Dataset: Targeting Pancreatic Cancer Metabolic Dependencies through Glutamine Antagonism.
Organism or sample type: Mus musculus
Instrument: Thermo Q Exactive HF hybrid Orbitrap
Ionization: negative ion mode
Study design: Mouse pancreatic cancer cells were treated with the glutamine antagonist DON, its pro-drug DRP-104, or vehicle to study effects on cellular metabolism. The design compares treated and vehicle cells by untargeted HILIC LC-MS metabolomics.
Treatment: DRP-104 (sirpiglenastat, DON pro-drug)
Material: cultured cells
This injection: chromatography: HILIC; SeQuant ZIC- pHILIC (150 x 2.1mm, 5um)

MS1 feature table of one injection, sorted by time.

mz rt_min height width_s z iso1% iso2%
96.9510 14.87 8.1e4 6 - - -
633.1245 14.87 7.8e4 17 1 20 -
572.1450 14.87 7.5e4 24 - - -
305.5692 14.87 7.1e4 14 - - -
91.0052 14.87 4.2e4 13 - - -
96.9848 14.87 4.1e4 8 - - -
318.0931 14.92 3.8e4 19 1 26 -
166.9736 14.92 3.2e4 5 - - -
243.0614 14.94 1.1e5 11 1 8 -
168.9800 14.94 8.6e4 13 - - -
96.9417 14.96 4.8e4 10 - - -
121.8490 14.98 2.6e4 8 - - -
96.9858 15.00 6.9e4 16 - - -
77.9944 15.03 2.8e4 12 - - -
78.9707 15.05 1.1e5 15 - - -
113.0344 15.05 5.1e4 12 - - -
156.9352 15.08 1.0e5 13 - - -
113.0341 15.08 6.2e4 8 - - -
89.0018 15.08 4.1e4 11 - - -
167.0128 15.08 3.9e4 8 - - -
121.8467 15.08 3.8e4 5 - - -
121.8689 15.08 3.2e4 7 - - -
261.1482 15.08 3.0e4 13 - - -
322.9285 15.10 1.0e5 12 1 9 -
148.9632 15.10 9.0e4 13 - - -
94.9623 15.10 7.3e4 9 - - -
96.9505 15.10 6.3e4 9 - - -
91.0048 15.10 3.7e4 9 - - -
158.9430 15.10 3.3e4 26 - - -
121.8248 15.10 3.1e4 10 - - -
77.9933 15.10 3.0e4 7 - - -
77.9706 15.10 3.0e4 5 - - -
132.0287 15.10 2.6e4 16 - - -
415.0378 15.10 2.6e4 9 - - -
121.8492 15.12 2.7e4 9 - - -
78.9452 15.14 1.0e5 8 - - -
334.9563 15.14 7.8e4 10 - - -
96.9413 15.14 7.7e4 9 - - -
210.9712 15.14 6.9e4 14 - - -
287.9521 15.14 5.0e4 14 - - -
228.9201 15.16 9.9e4 12 - - -
366.9255 15.16 3.7e4 12 - - -
270.9380 15.16 2.8e4 10 - - -
207.8298 15.16 2.7e4 9 - - -
167.0136 15.18 3.9e4 10 - - -
345.0232 15.18 2.9e4 14 - - -
373.2072 15.18 2.7e4 15 - - -
78.9702 15.22 7.0e4 9 - - -
96.9842 15.22 5.3e4 6 - - -
134.8640 15.22 4.8e4 16 - - -
348.9011 15.22 4.6e4 10 - - -
89.0017 15.22 3.6e4 7 - - -
270.9240 15.25 5.4e4 8 - - -
336.8763 15.25 3.2e4 8 - - -
330.8903 15.25 3.1e4 8 - - -
216.9177 15.27 1.5e5 8 - - -
254.9026 15.27 1.4e5 27 - - -
282.9517 15.27 1.2e5 8 - - -
273.0006 15.27 9.5e4 12 - - -
336.8669 15.27 7.9e4 5 - - -
121.8457 15.27 6.6e4 5 - - -
175.9355 15.27 6.0e4 29 - - -
77.9924 15.27 5.4e4 5 - - -
174.8953 15.27 4.4e4 9 - - -
77.9812 15.27 3.8e4 7 - - -
121.8216 15.27 3.5e4 22 - - -
158.9326 15.27 2.8e4 7 - - -
121.8682 15.29 7.5e4 11 - - -
77.9701 15.29 6.9e4 6 - - -
121.8234 15.29 6.1e4 9 - - -
77.9928 15.29 4.6e4 14 - - -
91.0047 15.29 3.3e4 9 - - -
77.9575 15.29 2.8e4 16 - - -
79.9560 15.31 1.6e5 7 - - -
121.8463 15.31 8.4e4 9 - - -
236.8918 15.31 8.1e4 26 - - -
158.9337 15.31 3.0e4 11 - - -
77.9932 15.34 9.5e4 5 - - -
77.9702 15.34 8.8e4 5 - - -
94.9962 15.34 8.0e4 29 - - -
77.9819 15.34 6.3e4 8 - - -
487.3824 15.34 6.2e4 21 - - -
91.0365 15.34 4.8e4 21 - - -
294.8852 15.34 4.6e4 18 - - -
121.8014 15.34 3.5e4 14 - - -
114.9004 15.34 3.3e4 54 - - -
248.9719 15.34 2.8e4 14 - - -
77.9853 15.34 2.7e4 17 - - -
98.9721 15.36 1.3e5 13 - - -
121.8243 15.36 1.0e5 11 - - -
196.9717 15.36 5.7e4 12 - - -
78.0046 15.36 5.5e4 10 - - -
216.9661 15.36 5.0e4 16 - - -
121.8644 15.36 3.3e4 15 - - -
276.8746 15.36 2.9e4 14 - - -
156.9260 15.36 2.9e4 8 - - -
121.8581 15.36 2.9e4 14 - - -
198.8633 15.36 2.9e4 8 - - -
217.9075 15.36 2.7e4 18 - - -
121.8692 15.38 1.2e5 10 - - -
77.9933 15.38 1.1e5 6 - - -
121.8251 15.38 1.1e5 5 - - -
314.8755 15.38 9.3e4 12 - - -
308.0463 15.38 8.9e4 23 - - -
116.9330 15.38 6.1e4 52 - - -
77.9820 15.38 5.3e4 7 - - -
121.8026 15.38 4.1e4 14 - - -
121.8572 15.38 2.9e4 18 - - -
157.1224 15.38 2.7e4 128 - - -
77.9705 15.40 9.0e4 8 - - -
97.1852 15.40 8.3e4 10 - - -
77.9700 15.40 5.1e4 5 - - -
338.8527 15.40 4.8e4 17 - - -
374.8510 15.40 4.4e4 12 - - -
121.8513 15.40 4.0e4 14 - - -
77.9595 15.40 3.4e4 10 - - -
121.8630 15.40 3.0e4 14 - - -
121.8298 15.40 2.7e4 14 - - -
487.5623 15.40 2.6e4 17 - - -
396.8239 15.40 2.6e4 14 - - -
254.8930 15.42 1.5e5 13 - - -
121.8467 15.42 1.2e5 12 - - -
96.7332 15.42 9.5e4 6 - - -
97.1849 15.42 9.3e4 10 - - -
77.9934 15.42 8.4e4 9 - - -
77.9820 15.42 7.3e4 13 - - -
406.0131 15.42 4.4e4 14 - - -
77.9591 15.42 4.1e4 10 - - -
121.8914 15.42 3.9e4 17 - - -
179.0548 15.42 3.8e4 39 - - -
121.8543 15.42 3.4e4 13 - - -
194.2841 15.42 3.3e4 10 - - -
195.5718 15.42 3.1e4 15 - - -
198.9262 15.42 2.9e4 12 - - -
77.9676 15.42 2.7e4 14 - - -
77.9866 15.42 2.6e4 13 - - -
77.9711 15.44 1.1e5 13 - - -
121.8258 15.44 1.1e5 10 - - -
232.8820 15.44 7.7e4 17 - - -
487.3895 15.44 7.5e4 13 - - -
94.9623 15.44 6.6e4 10 - - -
77.9950 15.44 6.4e4 6 - - -
196.8724 15.44 5.8e4 13 - - -
77.9943 15.44 5.6e4 11 - - -
77.9832 15.44 4.5e4 9 - - -
284.2667 15.44 4.1e4 17 - - -
78.0054 15.44 3.5e4 11 - - -
292.8935 15.44 3.3e4 9 - - -
472.7795 15.44 3.1e4 17 - - -
77.9736 15.44 2.8e4 16 - - -
121.8531 15.44 2.8e4 14 - - -
178.9115 15.44 2.8e4 12 - - -
218.9039 15.46 1.5e5 18 - - -
456.8057 15.46 1.4e5 17 - - -
98.9368 15.46 1.3e5 12 - - -
98.9726 15.46 1.1e5 11 - - -
121.8699 15.46 5.4e4 9 - - -
91.0052 15.46 5.0e4 22 - - -
196.9731 15.46 4.7e4 8 - - -
352.8309 15.46 3.6e4 17 - - -
121.8591 15.46 3.5e4 8 - - -
78.0047 15.46 3.3e4 18 - - -
121.8479 15.49 1.1e5 13 - - -
121.8706 15.49 8.3e4 14 - - -
388.9331 15.49 7.9e4 13 - - -
196.8659 15.49 7.0e4 14 - - -
77.9841 15.49 4.4e4 16 - - -
77.9718 15.49 4.4e4 11 - - -
77.9959 15.49 4.1e4 11 - - -
218.9124 15.49 3.2e4 14 - - -
576.7547 15.49 3.2e4 17 - - -
121.8913 15.49 3.0e4 15 - - -
121.8274 15.49 2.9e4 10 - - -
211.0001 15.49 2.7e4 6 - - -
77.9934 15.51 8.7e4 8 - - -
174.8942 15.51 5.7e4 23 - - -
216.9675 15.51 3.6e4 9 - - -
194.9743 15.53 1.9e5 6 - - -
121.8483 15.53 6.9e4 6 - - -
77.9718 15.53 6.6e4 8 - - -
176.9322 15.53 6.6e4 26 - - -
93.0175 15.53 3.9e4 116 - - -
94.9964 15.55 8.1e4 17 - - -
174.9775 15.55 6.3e4 6 - - -
96.7334 15.55 5.5e4 6 - - -
132.8664 15.55 5.5e4 9 - - -
238.8900 15.55 4.1e4 12 - - -
156.9254 15.55 3.5e4 26 - - -
85.0282 15.57 1.4e5 14 - - -
336.8671 15.57 7.1e4 9 - - -
94.9916 15.57 4.6e4 53 - - -
216.9175 15.59 1.4e5 9 - - -
91.0053 15.59 4.4e4 18 - - -
238.8997 15.59 4.2e4 14 - - -
139.0053 15.59 3.5e4 9 - - -
158.9338 15.59 3.5e4 12 - - -
158.9328 15.59 3.4e4 12 - - -
194.9354 15.61 1.5e5 7 - - -
80.9639 15.61 1.0e5 6 - - -
282.9517 15.61 7.5e4 12 - - -
